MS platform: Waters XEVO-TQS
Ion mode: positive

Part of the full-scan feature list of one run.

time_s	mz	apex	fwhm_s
254	113.253	3.6e6	37
254	220.515	2.5e6	14
254	149.179	2.3e6	41
254	114.405	1.8e6	18
256	177.099	4.4e6	31
256	176.843	3.2e6	51
258	101.213	4.4e6	120
258	101.341	4.0e6	10
258	86.676	3.8e6	16
258	176.651	2.6e6	10
258	292.872	2.4e6	57
258	100.637	2.4e6	24
258	101.917	1.8e6	16
260	84.818	5.3e6	53
260	84.754	5.0e6	31
260	87.700	4.1e6	84
260	293.320	3.2e6	51
260	133.041	2.0e6	14
260	178.892	1.9e6	18
260	199.063	1.8e6	20
262	125.869	4.9e6	10
262	149.051	3.6e6	61
262	113.317	3.4e6	35
262	100.765	2.9e6	82
262	134.194	2.7e6	53
262	235.179	2.6e6	24
262	100.701	2.5e6	47
264	223.717	3.7e6	43
264	239.021	2.8e6	47
264	178.636	2.3e6	20
264	167.173	2.1e6	20
264	327.704	1.9e6	16
264	180.365	1.7e6	20
266	227.559	2.7e6	12
266	97.883	2.0e6	16
266	157.888	2.0e6	14
268	55.871	2.3e6	18
268	118.376	2.2e6	20
268	252.980	2.0e6	18
270	148.923	3.3e6	35
